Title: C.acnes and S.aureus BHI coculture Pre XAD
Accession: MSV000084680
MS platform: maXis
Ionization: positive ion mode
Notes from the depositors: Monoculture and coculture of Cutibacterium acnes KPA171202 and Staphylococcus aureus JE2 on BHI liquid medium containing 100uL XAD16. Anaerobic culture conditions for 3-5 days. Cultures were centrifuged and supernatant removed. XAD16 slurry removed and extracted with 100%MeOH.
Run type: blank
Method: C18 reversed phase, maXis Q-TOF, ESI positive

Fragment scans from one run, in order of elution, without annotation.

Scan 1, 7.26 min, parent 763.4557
129.1033 <14.0>; 143.1210 <13.8>; 147.1096 <12.7>; 204.1350 <10.0>; 217.0598 <17.0>; 229.1575 <11.4>; 242.1475 <15.0>; 245.1181 <11.3>; 284.1468 <11.0>; 284.1962 <12.4>; 302.1556 <63.9>; 305.1843 <12.1>; 327.2502 <10.4>; 330.1497 <100.0>; 331.1453 <22.3>; 332.1435 <13.2>; 443.2270 <27.5>; 444.2364 <15.4>; 452.2569 <10.3>; 490.1703 <12.0>; 514.2703 <17.0>; 709.3606 <10.1>

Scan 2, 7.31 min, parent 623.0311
274.9313 <4.0>; 287.9493 <5.0>; 289.9436 <9.7>; 291.9394 <3.8>; 309.9499 <3.8>; 329.9570 <4.8>; 331.9538 <14.4>; 351.9601 <9.1>; 373.9620 <4.7>; 393.9699 <24.1>; 395.9666 <4.6>; 413.9762 <20.0>; 415.9723 <13.7>; 455.9874 <21.6>; 457.9837 <7.0>; 475.9940 <23.0>; 477.9885 <44.7>; 478.9883 <4.6>; 540.0066 <99.6>; 541.0060 <11.4>; 558.0162 <34.9>; 623.0324 <100.0>

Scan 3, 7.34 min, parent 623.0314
287.9448 <5.9>; 289.9412 <8.2>; 291.9369 <4.8>; 329.9558 <4.7>; 331.9514 <16.8>; 351.9598 <9.4>; 353.9589 <4.9>; 373.9616 <4.8>; 393.9691 <21.6>; 411.9808 <4.5>; 413.9746 <15.7>; 415.9728 <16.0>; 455.9858 <19.1>; 457.9806 <4.8>; 475.9935 <24.2>; 477.9874 <37.7>; 478.9802 <5.2>; 540.0053 <100.0>; 541.0125 <13.0>; 558.0150 <32.3>; 559.0263 <4.7>; 623.0300 <87.4>

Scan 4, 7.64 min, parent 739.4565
129.1040 <11.2>; 147.1138 <8.2>; 157.1336 <8.1>; 176.0385 <36.8>; 218.1489 <11.4>; 219.0816 <27.7>; 229.1560 <7.1>; 242.1888 <12.6>; 247.0754 <100.0>; 248.0721 <15.4>; 296.1586 <9.0>; 314.1517 <9.2>; 332.1634 <43.1>; 333.1585 <10.8>; 360.1581 <65.9>; 361.1599 <12.0>; 365.2211 <11.0>; 385.2485 <10.2>; 459.2373 <13.6>; 478.3069 <9.0>; 626.4316 <8.3>; 725.4938 <6.5>

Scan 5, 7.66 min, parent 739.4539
129.1002 <24.0>; 147.1120 <7.4>; 148.0444 <7.5>; 157.1320 <6.8>; 176.0372 <37.1>; 185.1651 <6.7>; 215.1378 <7.1>; 218.1495 <19.8>; 219.0766 <16.7>; 229.1528 <6.5>; 247.0710 <100.0>; 248.0760 <9.9>; 254.1515 <18.6>; 268.1611 <12.1>; 272.1581 <13.0>; 332.1644 <47.6>; 333.1638 <11.9>; 343.2358 <7.5>; 360.1564 <63.1>; 362.1492 <7.0>; 365.2169 <9.3>; 413.2325 <9.3>

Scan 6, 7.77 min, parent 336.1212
108.0456 <3.7>; 128.0286 <3.2>; 136.0903 <3.2>; 146.0720 <4.2>; 221.1076 <3.2>; 308.0955 <10.1>; 309.0974 <3.9>; 336.1255 <100.0>

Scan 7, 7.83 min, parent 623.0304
269.9376 <5.0>; 287.9454 <5.2>; 289.9438 <7.2>; 290.9241 <4.8>; 291.9396 <4.1>; 311.9491 <4.3>; 329.9613 <4.5>; 331.9525 <12.0>; 351.9579 <7.9>; 353.9533 <4.5>; 393.9700 <23.7>; 395.9638 <6.6>; 413.9753 <17.3>; 415.9714 <12.2>; 455.9846 <20.5>; 457.9838 <6.9>; 475.9912 <23.4>; 477.9885 <38.2>; 540.0065 <100.0>; 541.0112 <13.1>; 558.0150 <29.5>; 623.0317 <96.9>

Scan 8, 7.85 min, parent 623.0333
125.9976 <8.5>; 287.9526 <6.5>; 289.9429 <7.4>; 290.9281 <6.3>; 291.9427 <5.8>; 311.9425 <5.6>; 329.9529 <6.3>; 331.9562 <15.2>; 351.9673 <9.7>; 373.9703 <7.5>; 393.9643 <25.1>; 413.9660 <15.5>; 415.9641 <17.0>; 455.9906 <20.3>; 457.9793 <7.5>; 475.9885 <31.7>; 477.9797 <42.6>; 478.0632 <7.0>; 478.9811 <6.7>; 539.9977 <100.0>; 541.0070 <10.0>; 558.0082 <35.7>

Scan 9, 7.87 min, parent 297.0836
96.0852 <1.4>; 99.0424 <1.5>; 207.0312 <2.4>; 224.0298 <2.0>; 225.0418 <28.4>; 226.0396 <3.1>; 227.0219 <4.4>; 228.9987 <4.0>; 241.1204 <1.4>; 247.0238 <1.9>; 248.9861 <3.2>; 249.9879 <2.8>; 265.0165 <9.7>; 266.0216 <9.4>; 266.9997 <37.2>; 268.0013 <11.8>; 268.9969 <4.8>; 281.0498 <25.6>; 282.0499 <7.6>; 283.0295 <100.0>; 284.0282 <27.1>; 285.0260 <13.5>

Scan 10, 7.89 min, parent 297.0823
96.9971 <2.8>; 137.0744 <2.3>; 211.0179 <2.1>; 215.0834 <2.3>; 225.0449 <26.7>; 226.0450 <8.9>; 227.0227 <6.1>; 240.2401 <2.6>; 247.0070 <3.9>; 248.0080 <3.2>; 249.9855 <3.6>; 265.0226 <12.7>; 266.0220 <6.6>; 267.0010 <55.1>; 267.9999 <15.2>; 268.9952 <10.9>; 281.0530 <14.0>; 282.0593 <4.6>; 283.0315 <100.0>; 284.0299 <18.9>; 285.0269 <12.8>; 286.0296 <2.1>

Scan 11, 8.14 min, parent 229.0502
108.0615 <26.0>; 116.9853 <17.7>; 141.1022 <17.2>; 148.0885 <60.4>; 149.0807 <24.3>; 153.1049 <16.0>; 154.1570 <16.5>; 170.0527 <15.8>; 181.1015 <26.7>; 183.0920 <100.0>; 187.0912 <16.7>; 189.0581 <16.7>; 189.1118 <46.7>; 199.1771 <16.7>; 204.1011 <16.7>; 210.1243 <17.5>; 227.1455 <17.2>

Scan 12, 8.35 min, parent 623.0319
125.9923 <4.1>; 269.9393 <4.5>; 289.9428 <8.5>; 290.9274 <4.2>; 291.9406 <4.6>; 329.9588 <4.3>; 331.9552 <16.5>; 351.9619 <9.2>; 353.9564 <4.5>; 393.9723 <25.2>; 413.9757 <14.2>; 415.9722 <13.6>; 455.9897 <19.5>; 457.9799 <6.3>; 475.9925 <24.8>; 477.9899 <36.6>; 478.9841 <4.4>; 540.0065 <98.4>; 541.0118 <12.3>; 558.0154 <36.5>; 559.0179 <5.0>; 623.0327 <100.0>

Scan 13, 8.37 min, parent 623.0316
269.9387 <4.2>; 289.9442 <8.9>; 290.9262 <4.1>; 291.9399 <5.3>; 331.9548 <10.4>; 333.9505 <3.7>; 351.9617 <8.1>; 353.9548 <4.9>; 373.9623 <3.8>; 391.9752 <4.1>; 393.9714 <26.2>; 413.9766 <14.7>; 415.9738 <11.9>; 455.9867 <19.4>; 457.9819 <7.1>; 475.9944 <23.5>; 477.9888 <37.9>; 478.9892 <5.1>; 540.0054 <100.0>; 541.0097 <10.1>; 558.0162 <32.4>; 623.0306 <88.1>

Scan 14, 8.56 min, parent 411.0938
106.0316 <5.5>; 118.0861 <4.1>; 127.0925 <4.6>; 138.0965 <4.4>; 139.0751 <4.3>; 169.0530 <4.4>; 180.0228 <4.0>; 183.0962 <5.1>; 196.1394 <4.4>; 199.1777 <4.4>; 205.0392 <4.1>; 224.1268 <5.1>; 225.0422 <11.3>; 227.0407 <12.6>; 228.0490 <6.5>; 285.0525 <4.0>; 295.0974 <4.3>; 300.0717 <8.8>; 302.0695 <4.8>; 411.0944 <100.0>

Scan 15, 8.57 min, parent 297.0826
99.0849 <4.9>; 119.0534 <5.1>; 124.0925 <6.6>; 151.1475 <7.9>; 163.1526 <5.6>; 167.9956 <4.8>; 207.0798 <4.6>; 225.0409 <45.7>; 226.0427 <9.4>; 227.0287 <7.0>; 229.1488 <5.9>; 248.9904 <7.6>; 265.0182 <13.4>; 266.0151 <6.8>; 266.9990 <54.4>; 267.9985 <9.7>; 268.9951 <7.3>; 281.0504 <16.4>; 283.0316 <100.0>; 284.0320 <36.9>; 285.0287 <24.4>; 286.0168 <5.8>

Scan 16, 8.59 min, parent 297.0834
95.0872 <10.0>; 105.0738 <6.5>; 172.0822 <6.3>; 189.0968 <5.2>; 195.0643 <4.7>; 221.2026 <6.0>; 225.0454 <37.4>; 229.0078 <5.4>; 239.2059 <5.1>; 248.9902 <6.7>; 249.9884 <5.6>; 250.1635 <4.7>; 265.0240 <7.1>; 266.0240 <6.7>; 267.0008 <50.0>; 267.9976 <16.1>; 269.0011 <12.6>; 281.0508 <9.7>; 282.0501 <6.3>; 283.0305 <100.0>; 284.0330 <23.0>; 295.1680 <8.1>

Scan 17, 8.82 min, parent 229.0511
107.0638 <6.0>; 124.0881 <17.2>; 131.0598 <4.9>; 143.0689 <7.2>; 148.0865 <16.6>; 149.0843 <6.0>; 156.0352 <4.6>; 171.0803 <4.8>; 183.0918 <100.0>; 184.0954 <9.5>; 185.0891 <5.6>; 187.0991 <6.5>; 199.1463 <4.4>

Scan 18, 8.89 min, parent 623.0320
289.9424 <6.1>; 290.9272 <4.3>; 291.9377 <4.7>; 329.9574 <3.8>; 331.9542 <10.9>; 333.9497 <4.7>; 351.9596 <8.0>; 353.9547 <3.9>; 393.9712 <19.0>; 395.9666 <3.9>; 413.9787 <14.7>; 415.9726 <13.0>; 455.9880 <15.9>; 457.9832 <7.2>; 475.9938 <20.9>; 477.9897 <36.7>; 478.9899 <4.1>; 540.0057 <95.8>; 541.0117 <12.9>; 558.0156 <31.9>; 559.0182 <3.9>; 623.0316 <100.0>

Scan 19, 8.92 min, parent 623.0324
287.9491 <4.6>; 289.9454 <7.4>; 290.9300 <4.5>; 291.9396 <5.5>; 329.9601 <4.6>; 331.9546 <10.8>; 349.9660 <4.2>; 351.9607 <8.5>; 353.9580 <6.9>; 373.9639 <4.7>; 393.9720 <25.3>; 413.9772 <17.5>; 415.9733 <12.9>; 455.9876 <20.8>; 457.9822 <6.1>; 475.9951 <21.5>; 477.9908 <39.7>; 478.9896 <4.7>; 540.0074 <100.0>; 541.0103 <10.0>; 558.0170 <34.4>; 623.0322 <94.3>

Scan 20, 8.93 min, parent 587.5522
136.0721 <5.3>; 190.1288 <5.7>; 239.0675 <4.6>; 319.2180 <5.1>; 434.2487 <5.1>; 455.9874 <4.9>; 494.0070 <4.6>; 545.2820 <5.6>; 558.0164 <11.9>; 587.5508 <100.0>

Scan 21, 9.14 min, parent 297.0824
98.9951 <4.9>; 158.0623 <4.4>; 179.1081 <3.7>; 225.0432 <27.1>; 226.0432 <7.8>; 227.0241 <10.9>; 235.2080 <3.9>; 239.2018 <4.3>; 250.1628 <4.8>; 254.0963 <5.4>; 265.0217 <15.2>; 266.9983 <34.8>; 267.9993 <16.3>; 268.9993 <8.7>; 281.0500 <18.1>; 282.0497 <7.8>; 283.0297 <100.0>; 284.0305 <32.0>; 285.0283 <12.2>; 286.0071 <4.4>; 295.1658 <5.2>; 295.2178 <5.1>

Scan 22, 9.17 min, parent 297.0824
95.0917 <7.4>; 136.1002 <7.4>; 146.0547 <9.0>; 159.1172 <5.4>; 162.0515 <5.7>; 225.0431 <33.9>; 227.0180 <5.7>; 228.9998 <15.4>; 247.9993 <6.9>; 248.9879 <6.3>; 249.1614 <7.8>; 256.1301 <5.3>; 265.0218 <24.8>; 266.9970 <57.6>; 268.0011 <21.2>; 268.9812 <7.4>; 279.2356 <5.3>; 281.0508 <22.1>; 282.0512 <10.1>; 283.0314 <100.0>; 284.0291 <20.2>; 285.0323 <10.4>

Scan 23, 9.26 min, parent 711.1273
185.0888 <7.2>; 223.0615 <7.5>; 225.0637 <5.4>; 243.1830 <5.4>; 270.9882 <5.1>; 283.0302 <5.3>; 284.1007 <5.1>; 285.0117 <5.1>; 301.0472 <4.9>; 303.0550 <4.9>; 322.0902 <5.4>; 344.9837 <6.8>; 360.0342 <5.6>; 361.0316 <5.4>; 365.1908 <5.1>; 377.2670 <5.5>; 417.0319 <8.0>; 481.9581 <5.3>; 485.3148 <6.1>; 707.4966 <11.2>; 708.4843 <7.6>; 711.1274 <100.0>

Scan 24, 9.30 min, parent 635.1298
223.0656 <6.3>; 225.0432 <6.0>; 226.0401 <3.8>; 229.0561 <3.5>; 299.0631 <10.4>; 300.0616 <6.1>; 301.0607 <6.6>; 317.1288 <4.1>; 337.2329 <3.8>; 355.0622 <5.3>; 356.0743 <5.4>; 357.0639 <5.5>; 358.0649 <3.7>; 361.0267 <6.6>; 363.1224 <4.4>; 371.0999 <5.4>; 431.0952 <4.1>; 543.0858 <3.8>; 569.3883 <3.8>; 633.1537 <3.8>; 633.3898 <12.4>; 635.1295 <100.0>

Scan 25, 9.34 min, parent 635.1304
95.0520 <4.5>; 194.9808 <4.0>; 223.0627 <4.2>; 224.0657 <9.4>; 225.0594 <7.9>; 226.0407 <9.1>; 227.0381 <7.2>; 228.0387 <4.6>; 283.0406 <4.8>; 283.2750 <3.8>; 287.0018 <4.8>; 299.0552 <4.1>; 300.0610 <5.9>; 301.0566 <11.1>; 302.0578 <6.1>; 335.2173 <4.7>; 355.0717 <9.2>; 356.0793 <4.3>; 357.0698 <16.8>; 358.0709 <7.9>; 633.3657 <3.7>; 635.1264 <100.0>

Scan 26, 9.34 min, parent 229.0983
107.0645 <6.6>; 124.0856 <6.4>; 142.0672 <4.6>; 148.0570 <2.7>; 148.0877 <12.0>; 149.0887 <3.1>; 181.0956 <5.5>; 183.0915 <100.0>; 184.0956 <24.3>; 188.0812 <3.0>; 229.0993 <5.3>

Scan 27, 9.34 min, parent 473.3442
126.0655 <5.8>; 136.0638 <7.3>; 175.0527 <5.1>; 204.0556 <7.3>; 229.1437 <4.5>; 233.0754 <10.3>; 257.1309 <6.8>; 289.0835 <9.3>; 315.1671 <5.2>; 351.2500 <4.5>; 432.2034 <4.6>; 473.3439 <100.0>

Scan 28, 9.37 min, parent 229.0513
95.0890 <3.3>; 100.0686 <3.1>; 105.0699 <3.4>; 115.0541 <7.9>; 123.0958 <2.3>; 124.0877 <7.7>; 125.0745 <5.9>; 138.1019 <2.6>; 148.0878 <31.5>; 149.0799 <4.5>; 157.0856 <2.3>; 166.0669 <2.8>; 170.0752 <3.4>; 175.1554 <2.8>; 181.0964 <3.7>; 183.0920 <100.0>; 184.0957 <16.8>; 189.0780 <2.3>; 189.1173 <9.8>; 212.0994 <4.2>

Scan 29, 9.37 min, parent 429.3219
100.0812 <4.4>; 125.0732 <5.4>; 135.0851 <4.7>; 137.0679 <7.9>; 155.0207 <4.7>; 171.0170 <14.1>; 171.1118 <4.7>; 178.1423 <5.1>; 182.1271 <5.2>; 204.1952 <4.2>; 209.0005 <5.3>; 247.0112 <12.1>; 249.1646 <5.2>; 254.1894 <4.2>; 281.0641 <4.8>; 283.0857 <4.7>; 325.3336 <4.7>; 336.3277 <7.0>; 369.2532 <6.8>; 387.1852 <5.6>; 427.2398 <6.9>; 429.3176 <100.0>

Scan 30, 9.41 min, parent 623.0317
289.9434 <6.3>; 290.9282 <4.0>; 291.9400 <4.2>; 331.9537 <11.0>; 349.9606 <3.7>; 351.9585 <6.8>; 353.9557 <5.2>; 373.9612 <4.4>; 393.9707 <23.0>; 395.9653 <5.0>; 413.9756 <15.4>; 415.9704 <15.1>; 455.9868 <19.2>; 457.9798 <4.7>; 475.9929 <20.3>; 477.9884 <38.2>; 478.9870 <3.7>; 540.0048 <100.0>; 541.0079 <11.3>; 558.0167 <31.6>; 559.0153 <4.7>; 623.0306 <94.3>

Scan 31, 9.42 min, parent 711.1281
149.0957 <3.6>; 167.0875 <4.3>; 223.0647 <9.8>; 224.0665 <4.3>; 225.0526 <5.6>; 235.1017 <4.4>; 302.0590 <3.7>; 306.2401 <3.3>; 329.1225 <3.5>; 344.9716 <5.9>; 359.0336 <6.5>; 360.0354 <8.9>; 361.0239 <4.2>; 362.0271 <4.4>; 417.0304 <5.1>; 457.2725 <5.9>; 503.3022 <4.1>; 707.4745 <3.8>; 707.5132 <3.9>; 708.4536 <4.1>; 708.4977 <7.2>; 711.1292 <100.0>

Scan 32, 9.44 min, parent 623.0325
287.9456 <4.6>; 289.9438 <5.4>; 290.9265 <4.3>; 291.9385 <4.5>; 309.9504 <4.3>; 329.9570 <4.5>; 331.9530 <12.7>; 333.9496 <3.9>; 351.9595 <10.1>; 353.9551 <5.8>; 393.9699 <24.4>; 413.9763 <14.6>; 415.9724 <15.7>; 455.9857 <20.5>; 457.9827 <7.0>; 475.9929 <23.5>; 477.9881 <39.6>; 540.0051 <100.0>; 541.0079 <12.5>; 558.0167 <30.9>; 559.0203 <4.2>; 623.0317 <98.4>

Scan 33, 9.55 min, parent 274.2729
95.0919 <6.3>; 126.1003 <5.5>; 138.0625 <7.9>; 156.0862 <11.8>; 184.0750 <30.0>; 190.1163 <6.3>; 198.0560 <5.6>; 201.0992 <5.8>; 202.0865 <13.8>; 205.0588 <6.1>; 228.1282 <7.8>; 229.1382 <7.3>; 232.1454 <5.7>; 254.2483 <7.1>; 256.2720 <5.5>; 257.1263 <5.7>; 259.0840 <6.4>; 274.2726 <100.0>

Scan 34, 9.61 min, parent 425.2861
96.0491 <3.8>; 101.0607 <3.7>; 121.0731 <3.2>; 137.0645 <2.7>; 149.0206 <3.1>; 166.0761 <2.8>; 183.1406 <3.0>; 195.1166 <2.5>; 198.9908 <3.8>; 209.0871 <3.1>; 216.9959 <3.4>; 225.1605 <2.6>; 247.0707 <2.5>; 253.1339 <2.8>; 265.0756 <4.7>; 284.1122 <3.2>; 315.1286 <2.7>; 324.3250 <9.6>; 336.2283 <2.5>; 379.2942 <3.0>; 383.2171 <3.2>; 425.2909 <100.0>

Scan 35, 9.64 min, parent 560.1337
223.0616 <6.2>; 224.0617 <7.3>; 225.0581 <9.5>; 226.0440 <10.7>; 227.0422 <9.8>; 228.0402 <4.6>; 286.0107 <3.6>; 287.0089 <7.4>; 288.0077 <3.8>; 289.0032 <3.1>; 299.0622 <3.0>; 301.0557 <10.4>; 302.0616 <7.1>; 303.0236 <3.6>; 303.0551 <4.0>; 305.0144 <2.9>; 356.0710 <3.0>; 357.0694 <7.5>; 358.0638 <8.5>; 359.0671 <7.9>; 375.0973 <2.8>; 560.1309 <100.0>

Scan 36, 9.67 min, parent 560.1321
223.0650 <5.7>; 224.0648 <5.5>; 225.0598 <12.2>; 226.0560 <8.3>; 227.0408 <8.3>; 228.0455 <3.9>; 229.0396 <4.5>; 282.0473 <2.9>; 285.0074 <2.8>; 286.0082 <5.8>; 287.0083 <7.4>; 288.0070 <4.1>; 299.0637 <3.1>; 300.0625 <7.3>; 301.0587 <8.3>; 302.0661 <6.6>; 303.0608 <6.2>; 357.0689 <5.4>; 358.0707 <7.3>; 359.0608 <3.3>; 360.0525 <3.0>; 560.1337 <100.0>

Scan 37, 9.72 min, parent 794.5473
129.1033 <2.7>; 130.0856 <2.5>; 132.1024 <14.9>; 136.0611 <6.9>; 346.9975 <1.9>; 363.1642 <1.9>; 383.1400 <1.9>; 439.1999 <6.5>; 440.2072 <3.3>; 495.2653 <77.9>; 496.2667 <21.5>; 497.2679 <7.2>; 551.3276 <91.1>; 552.3306 <29.4>; 553.3310 <5.6>; 607.3896 <100.0>; 608.3925 <41.7>; 609.3895 <8.9>; 610.3967 <2.4>; 663.4525 <62.9>; 664.4569 <34.1>; 665.4600 <7.9>

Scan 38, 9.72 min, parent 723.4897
383.1412 <1.1>; 439.2036 <6.6>; 440.2122 <1.7>; 495.2659 <38.2>; 496.2700 <12.8>; 497.2732 <2.8>; 551.3278 <42.5>; 552.3292 <16.2>; 553.3331 <3.2>; 607.3896 <31.7>; 608.3924 <14.2>; 609.3989 <3.3>; 663.4529 <16.5>; 664.4563 <7.7>; 665.4576 <1.8>; 685.4338 <100.0>; 686.4388 <25.3>

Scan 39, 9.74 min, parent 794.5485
129.1025 <3.1>; 130.0869 <5.5>; 132.1028 <22.8>; 133.1060 <3.4>; 136.0633 <2.4>; 159.1239 <1.4>; 439.2031 <11.1>; 440.2108 <3.4>; 495.2650 <67.2>; 496.2694 <25.1>; 497.2712 <4.3>; 551.3271 <77.7>; 552.3304 <36.4>; 553.3375 <7.5>; 607.3885 <100.0>; 608.3937 <40.1>; 609.3930 <7.0>; 610.3987 <1.4>; 663.4514 <62.8>; 664.4575 <33.6>; 665.4612 <10.1>; 753.3583 <1.5>

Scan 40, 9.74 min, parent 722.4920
383.1403 <1.9>; 439.2014 <12.6>; 440.2034 <3.3>; 495.2647 <68.0>; 496.2667 <21.1>; 497.2669 <2.9>; 551.3270 <70.2>; 552.3294 <25.1>; 553.3350 <4.2>; 607.3896 <48.8>; 608.3935 <20.9>; 609.3951 <4.2>; 663.4537 <22.7>; 664.4562 <10.1>; 665.4573 <2.4>; 685.4337 <100.0>; 686.4384 <5.5>

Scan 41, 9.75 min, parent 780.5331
116.0723 <4.2>; 117.1047 <3.9>; 118.0886 <33.2>; 120.1021 <4.4>; 223.0674 <6.3>; 355.0898 <3.4>; 359.0428 <3.4>; 360.0337 <3.2>; 439.2009 <12.1>; 440.2089 <9.6>; 495.2695 <80.5>; 496.2661 <28.4>; 497.2817 <4.0>; 551.3275 <99.1>; 552.3325 <43.1>; 553.3310 <9.5>; 607.3929 <100.0>; 608.3959 <54.2>; 609.4009 <11.6>; 663.4524 <68.6>; 664.4645 <28.2>; 665.4703 <10.1>

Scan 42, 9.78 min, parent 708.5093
223.0673 <21.1>; 225.0464 <20.6>; 226.0461 <9.0>; 285.0132 <13.8>; 287.0082 <9.0>; 299.0643 <21.2>; 300.0625 <20.4>; 301.0606 <18.8>; 355.0677 <35.2>; 356.0693 <30.1>; 357.0686 <36.0>; 359.0258 <8.9>; 361.0297 <12.0>; 439.2008 <26.5>; 495.2645 <93.2>; 496.2641 <27.9>; 551.3259 <100.0>; 552.3350 <39.1>; 607.3926 <66.6>; 608.3944 <22.5>; 663.4500 <29.6>; 664.4535 <14.8>

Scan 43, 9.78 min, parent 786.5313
105.0699 <7.2>; 118.0897 <1.5>; 122.0964 <3.4>; 123.0927 <1.5>; 124.0875 <100.0>; 125.0831 <22.0>; 126.0587 <1.4>; 126.0756 <2.4>; 189.0961 <1.4>; 439.2051 <2.8>; 495.2607 <12.2>; 496.2684 <5.6>; 497.2793 <2.1>; 551.3234 <19.8>; 552.3326 <5.6>; 553.3379 <2.2>; 607.3865 <11.2>; 608.3907 <9.4>; 609.3912 <2.5>; 663.4579 <6.9>; 664.4514 <4.1>; 665.4676 <1.8>

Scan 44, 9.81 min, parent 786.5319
105.0724 <3.8>; 120.1037 <2.7>; 122.0959 <5.2>; 123.0960 <3.4>; 124.0397 <2.4>; 124.0878 <100.0>; 125.0832 <16.6>; 126.0536 <2.9>; 126.0778 <3.6>; 184.0760 <1.7>; 439.2027 <3.9>; 495.2654 <14.4>; 496.2682 <8.3>; 551.3270 <26.0>; 552.3315 <11.8>; 553.3185 <1.9>; 607.3882 <23.8>; 608.3928 <6.4>; 609.3966 <4.1>; 663.4524 <8.3>; 664.4545 <5.6>; 665.4606 <1.8>

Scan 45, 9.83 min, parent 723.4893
383.1410 <1.4>; 439.2021 <11.1>; 440.2044 <3.0>; 495.2643 <57.8>; 496.2676 <17.5>; 497.2713 <3.8>; 551.3273 <61.6>; 552.3311 <22.7>; 553.3333 <4.1>; 607.3890 <47.9>; 608.3933 <18.8>; 609.3973 <4.1>; 663.4536 <22.7>; 664.4537 <10.5>; 665.4604 <2.5>; 685.4341 <100.0>; 686.4385 <25.8>; 703.4410 <1.0>

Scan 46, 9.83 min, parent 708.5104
223.0670 <7.5>; 225.0447 <6.8>; 285.0122 <8.6>; 299.0641 <13.5>; 300.0585 <7.5>; 301.0614 <5.8>; 355.0717 <9.7>; 356.0764 <5.6>; 357.0691 <8.6>; 358.0672 <7.4>; 431.0828 <7.6>; 439.2083 <17.6>; 495.2665 <70.5>; 496.2727 <31.2>; 551.3281 <100.0>; 552.3286 <28.1>; 553.3226 <5.6>; 607.3909 <56.7>; 608.3939 <34.3>; 663.4600 <31.9>; 664.4522 <23.0>; 665.4689 <7.7>

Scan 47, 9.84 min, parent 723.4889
383.1377 <1.7>; 439.2038 <11.2>; 440.2060 <3.3>; 495.2653 <61.4>; 496.2694 <20.8>; 497.2735 <3.2>; 551.3276 <61.3>; 552.3322 <20.0>; 553.3362 <4.7>; 607.3911 <46.0>; 608.3952 <16.9>; 609.3972 <3.7>; 663.4537 <22.3>; 664.4568 <10.5>; 665.4630 <2.7>; 685.4352 <100.0>; 686.4393 <26.0>

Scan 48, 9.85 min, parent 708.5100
223.0634 <8.8>; 224.0672 <7.4>; 299.0616 <11.4>; 355.0756 <19.3>; 356.0699 <9.5>; 357.0641 <16.9>; 358.0726 <8.5>; 359.0298 <10.7>; 360.0315 <7.4>; 430.0865 <9.3>; 439.2062 <14.5>; 495.2668 <100.0>; 496.2676 <26.9>; 497.2746 <11.1>; 551.3292 <95.3>; 552.3322 <36.5>; 607.3922 <85.0>; 608.3956 <32.4>; 609.3955 <7.8>; 663.4546 <43.2>; 664.4586 <27.8>; 665.4619 <10.3>

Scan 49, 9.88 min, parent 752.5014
109.0705 <3.2>; 279.0155 <3.2>; 368.1858 <2.9>; 439.2000 <12.4>; 440.2115 <10.2>; 495.2676 <86.0>; 496.2668 <29.0>; 497.2666 <6.0>; 551.3265 <100.0>; 552.3326 <21.5>; 553.3379 <6.3>; 607.3928 <79.2>; 608.3929 <35.8>; 609.4047 <3.5>; 663.4508 <38.8>; 664.4590 <22.4>; 665.4609 <7.0>; 685.4330 <14.3>; 686.4399 <8.5>

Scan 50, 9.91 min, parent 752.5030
181.0848 <3.8>; 361.0576 <3.2>; 383.1460 <4.3>; 417.1299 <3.7>; 422.0914 <3.4>; 439.2057 <21.2>; 495.2650 <82.0>; 496.2711 <21.7>; 497.2758 <10.2>; 551.3275 <100.0>; 552.3328 <31.8>; 553.3330 <4.9>; 606.2458 <5.4>; 607.3892 <77.2>; 608.3883 <22.8>; 609.3972 <5.4>; 663.4525 <23.2>; 664.4602 <28.6>; 665.4652 <14.1>; 685.4314 <21.9>; 686.4324 <12.0>; 687.4445 <4.1>

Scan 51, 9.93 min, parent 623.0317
269.9383 <4.0>; 287.9479 <3.7>; 289.9451 <7.2>; 291.9400 <4.4>; 329.9574 <5.2>; 331.9547 <11.6>; 333.9493 <4.3>; 351.9600 <9.7>; 353.9573 <4.0>; 393.9704 <23.5>; 413.9767 <12.2>; 415.9727 <13.2>; 455.9877 <19.7>; 457.9826 <5.9>; 475.9951 <22.9>; 477.9905 <41.3>; 478.9852 <4.9>; 540.0059 <100.0>; 541.0108 <11.2>; 558.0165 <34.8>; 559.0212 <4.7>; 623.0317 <98.8>

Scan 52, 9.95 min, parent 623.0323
269.9360 <3.4>; 287.9495 <4.1>; 289.9450 <6.7>; 291.9394 <4.1>; 331.9536 <14.3>; 351.9603 <8.5>; 353.9541 <5.4>; 373.9670 <3.7>; 393.9709 <24.5>; 395.9657 <4.1>; 413.9779 <15.1>; 415.9726 <13.3>; 455.9878 <17.4>; 457.9828 <8.0>; 475.9951 <20.2>; 477.9890 <39.3>; 478.9938 <4.0>; 540.0066 <100.0>; 541.0091 <13.6>; 558.0186 <34.5>; 559.0176 <3.7>; 623.0330 <93.2>

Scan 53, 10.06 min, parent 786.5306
105.0713 <2.6>; 107.0629 <2.2>; 123.0864 <2.2>; 124.0875 <100.0>; 125.0846 <20.5>; 126.0783 <2.8>; 439.2125 <4.5>; 440.1974 <2.2>; 495.2626 <14.1>; 496.2645 <7.6>; 497.2566 <2.0>; 551.3268 <12.4>; 552.3287 <5.8>; 607.3895 <13.4>; 608.3877 <6.8>; 663.4540 <6.5>; 664.4538 <3.6>; 665.4352 <2.1>; 665.4794 <3.1>; 666.4692 <2.4>; 783.1600 <7.8>; 784.1683 <8.7>

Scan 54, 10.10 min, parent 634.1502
223.0643 <13.7>; 224.0636 <13.2>; 225.0533 <15.3>; 226.0427 <6.5>; 227.0423 <7.7>; 285.0110 <9.5>; 286.0089 <10.8>; 287.0123 <10.3>; 288.0078 <5.2>; 299.0638 <10.1>; 300.0633 <11.8>; 301.0602 <18.2>; 302.0609 <9.1>; 303.0548 <6.2>; 355.0689 <8.6>; 356.0731 <18.0>; 357.0674 <24.3>; 358.0700 <25.0>; 359.0674 <10.9>; 360.0320 <7.2>; 361.0278 <8.3>; 634.1503 <100.0>

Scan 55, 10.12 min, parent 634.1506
223.0644 <16.0>; 224.0641 <11.9>; 225.0446 <11.9>; 225.0606 <12.1>; 226.0461 <7.5>; 227.0420 <8.4>; 286.0107 <8.5>; 287.0093 <9.1>; 288.0075 <7.7>; 299.0623 <12.2>; 300.0624 <10.5>; 301.0599 <27.1>; 302.0576 <10.1>; 355.0714 <10.4>; 356.0716 <20.1>; 357.0700 <30.6>; 358.0699 <19.1>; 359.0670 <12.2>; 361.0301 <8.4>; 362.0272 <7.9>; 374.0979 <7.6>; 634.1514 <100.0>

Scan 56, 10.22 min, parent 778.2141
167.0570 <10.6>; 223.0640 <83.6>; 224.0635 <10.6>; 225.0440 <23.9>; 281.0508 <10.9>; 285.0105 <20.7>; 297.0852 <9.7>; 299.0622 <83.5>; 300.0615 <14.3>; 303.0208 <11.4>; 355.0697 <100.0>; 356.0724 <26.2>; 357.0677 <16.4>; 359.0296 <37.7>; 371.0988 <17.3>; 373.0829 <23.6>; 429.0868 <27.2>; 430.0956 <15.7>; 431.0912 <9.0>; 495.2657 <11.8>; 551.3265 <21.2>; 607.3942 <14.0>

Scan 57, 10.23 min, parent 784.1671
124.0877 <79.1>; 125.0933 <10.7>; 223.0670 <24.7>; 224.0659 <11.9>; 225.0530 <31.2>; 285.0149 <9.8>; 299.0701 <20.3>; 342.0384 <11.6>; 355.0681 <21.4>; 356.0700 <19.6>; 357.0702 <35.2>; 360.0329 <13.2>; 431.0966 <13.6>; 495.2665 <47.3>; 496.2695 <20.7>; 551.3318 <48.6>; 552.3282 <12.3>; 607.3964 <22.5>; 608.3945 <22.4>; 609.3966 <8.9>; 664.4539 <19.9>; 784.1658 <100.0>

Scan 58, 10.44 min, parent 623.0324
289.9408 <6.5>; 290.9285 <4.5>; 329.9601 <5.2>; 331.9527 <11.4>; 351.9585 <8.1>; 352.9447 <5.0>; 353.9570 <5.5>; 373.9655 <5.1>; 393.9719 <24.3>; 411.9818 <4.5>; 413.9771 <13.7>; 415.9746 <15.8>; 455.9866 <22.1>; 457.9867 <5.7>; 475.9936 <21.7>; 477.9896 <38.5>; 478.9916 <6.2>; 540.0073 <100.0>; 541.0115 <12.3>; 558.0162 <34.5>; 559.0206 <4.4>; 623.0319 <97.4>

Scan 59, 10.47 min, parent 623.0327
269.9368 <3.9>; 289.9429 <6.1>; 290.9279 <4.1>; 291.9397 <4.2>; 329.9572 <3.8>; 331.9533 <13.2>; 351.9606 <8.3>; 353.9552 <6.2>; 373.9643 <4.9>; 393.9721 <24.7>; 395.9651 <3.9>; 413.9770 <17.1>; 415.9724 <16.6>; 455.9886 <19.3>; 457.9842 <8.3>; 475.9919 <22.2>; 477.9888 <41.2>; 478.9847 <4.4>; 540.0062 <100.0>; 541.0109 <14.0>; 558.0168 <36.3>; 623.0309 <92.1>

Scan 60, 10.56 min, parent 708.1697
223.0631 <18.0>; 224.0678 <11.2>; 225.0454 <14.2>; 225.0593 <13.0>; 227.0400 <10.0>; 285.0100 <13.8>; 286.0083 <8.5>; 287.0086 <10.3>; 299.0653 <17.8>; 300.0620 <15.2>; 301.0625 <23.1>; 355.0698 <21.7>; 356.0706 <18.3>; 357.0687 <40.3>; 358.0686 <24.3>; 359.0326 <12.3>; 359.0610 <11.9>; 360.0316 <17.0>; 361.0253 <23.8>; 362.0255 <12.2>; 432.0901 <8.6>; 708.1703 <100.0>

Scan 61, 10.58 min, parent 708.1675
223.0648 <17.2>; 224.0647 <8.2>; 225.0585 <14.3>; 285.0118 <7.7>; 286.0122 <8.1>; 287.0062 <9.7>; 299.0629 <23.2>; 300.0638 <13.2>; 301.0594 <21.5>; 302.0617 <11.8>; 355.0698 <16.2>; 356.0690 <20.5>; 357.0686 <32.1>; 358.0693 <23.9>; 359.0304 <12.7>; 359.0674 <11.0>; 360.0303 <15.9>; 361.0252 <22.7>; 362.0258 <13.4>; 431.0883 <8.9>; 432.0862 <8.2>; 708.1680 <100.0>

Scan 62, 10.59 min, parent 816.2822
126.0632 <4.2>; 132.1027 <100.0>; 133.1057 <15.9>; 134.1027 <4.2>; 167.0517 <3.2>; 223.0641 <13.4>; 225.0493 <2.8>; 239.0987 <3.1>; 264.0828 <3.1>; 285.0261 <3.9>; 297.0892 <3.0>; 299.0582 <6.4>; 355.0693 <13.9>; 356.0714 <4.8>; 359.0270 <12.9>; 360.0336 <5.2>; 371.0976 <4.9>; 372.1048 <2.8>; 373.0851 <5.6>; 429.0970 <6.7>; 447.1004 <5.0>; 473.3656 <3.2>

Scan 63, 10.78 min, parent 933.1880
190.1664 <6.1>; 226.0642 <5.2>; 285.0105 <6.8>; 299.0603 <11.3>; 301.0578 <8.8>; 304.0424 <5.7>; 355.0728 <12.8>; 357.0605 <8.9>; 358.0594 <8.1>; 359.0338 <18.6>; 360.0259 <16.4>; 372.0961 <6.7>; 415.0352 <8.9>; 416.0414 <6.0>; 418.9910 <7.5>; 429.0895 <6.7>; 432.0649 <5.3>; 446.1150 <6.4>; 447.1033 <5.4>; 491.0531 <6.4>; 931.1982 <8.2>; 933.1838 <100.0>
